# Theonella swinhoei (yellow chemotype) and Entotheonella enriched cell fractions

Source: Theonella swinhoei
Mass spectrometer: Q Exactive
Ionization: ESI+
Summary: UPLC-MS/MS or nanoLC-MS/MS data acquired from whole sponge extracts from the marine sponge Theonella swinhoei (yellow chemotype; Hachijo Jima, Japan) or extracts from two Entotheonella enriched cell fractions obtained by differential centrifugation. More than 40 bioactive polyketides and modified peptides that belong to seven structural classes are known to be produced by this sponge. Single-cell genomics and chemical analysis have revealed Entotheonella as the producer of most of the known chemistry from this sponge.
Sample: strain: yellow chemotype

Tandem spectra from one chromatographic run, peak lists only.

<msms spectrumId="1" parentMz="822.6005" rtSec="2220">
<MZ>363.172 350.258 299.061 231.143 307.109 364.175 419.234 313.273 133.086 355.070</MZ>
<rel_int>100.0 32.2 31.2 26.8 24.9 21.2 20.6 19.1 17.9 17.4</rel_int>
</msms>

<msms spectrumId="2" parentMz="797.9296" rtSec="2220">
<MZ>175.133 233.174 489.340 737.502 795.544 621.417 679.459 505.334 563.375 299.061</MZ>
<rel_int>100.0 57.5 35.5 32.2 31.5 28.1 25.5 25.1 23.3 22.1</rel_int>
</msms>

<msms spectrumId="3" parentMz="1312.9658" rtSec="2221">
<MZ>113.060 105.034 117.091 115.076 133.086 99.081 173.060 313.273 95.086 109.101</MZ>
<rel_int>100.0 34.3 22.1 17.0 16.1 11.8 10.9 10.2 8.9 7.9</rel_int>
</msms>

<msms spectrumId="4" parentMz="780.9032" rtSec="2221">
<MZ>175.133 233.174 299.062 679.461 737.500 563.377 621.415 447.293 355.069 313.273</MZ>
<rel_int>100.0 48.9 34.1 27.8 26.8 24.7 24.6 23.4 23.2 18.6</rel_int>
</msms>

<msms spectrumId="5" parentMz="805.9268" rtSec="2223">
<MZ>363.172 307.109 299.061 313.273 175.133 364.175 355.069 227.200 285.009 251.046</MZ>
<rel_int>100.0 47.2 41.9 37.2 28.2 25.1 22.0 18.9 14.7 13.4</rel_int>
</msms>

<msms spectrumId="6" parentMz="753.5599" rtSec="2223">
<MZ>175.133 313.273 299.061 516.286 309.279 233.174 517.284 519.283 425.138 401.287</MZ>
<rel_int>100.0 92.8 70.6 65.2 58.9 51.5 47.9 46.0 45.8 42.2</rel_int>
</msms>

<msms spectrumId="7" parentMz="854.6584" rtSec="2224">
<MZ>313.273 227.200 405.214 171.138 402.216 329.177 314.276 239.237 407.210 403.215</MZ>
<rel_int>100.0 44.3 40.8 35.8 26.5 22.7 22.4 19.4 18.0 17.4</rel_int>
</msms>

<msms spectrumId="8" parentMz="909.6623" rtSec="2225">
<MZ>251.158 299.061 416.297 313.273 355.069 133.086 285.009 300.062 301.059 169.026</MZ>
<rel_int>100.0 92.5 63.8 59.1 55.9 55.1 44.8 30.4 22.7 19.8</rel_int>
</msms>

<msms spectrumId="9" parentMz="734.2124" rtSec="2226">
<MZ>299.061 175.133 233.174 355.070 157.122 313.273 285.009 300.062 307.263 301.060</MZ>
<rel_int>100.0 84.0 39.2 36.2 32.7 32.3 30.2 28.0 20.4 17.4</rel_int>
</msms>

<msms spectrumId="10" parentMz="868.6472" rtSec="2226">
<MZ>299.062 313.273 175.133 355.070 133.086 285.009 157.122 233.174 227.200 149.023</MZ>
<rel_int>100.0 79.4 78.8 64.8 58.0 44.2 40.3 31.6 26.2 23.4</rel_int>
</msms>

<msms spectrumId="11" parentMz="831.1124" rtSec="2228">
<MZ>227.200 171.138 228.204 313.273 199.169 172.141 405.214 117.091 329.178 115.076</MZ>
<rel_int>100.0 85.9 26.1 24.0 19.5 15.2 14.2 7.9 7.2 7.1</rel_int>
</msms>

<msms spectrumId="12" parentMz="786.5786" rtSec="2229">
<MZ>227.200 171.138 175.133 228.204 233.174 199.169 172.141 313.273 299.062 310.158</MZ>
<rel_int>100.0 87.6 39.4 23.4 18.3 16.8 12.6 10.7 7.9 5.8</rel_int>
</msms>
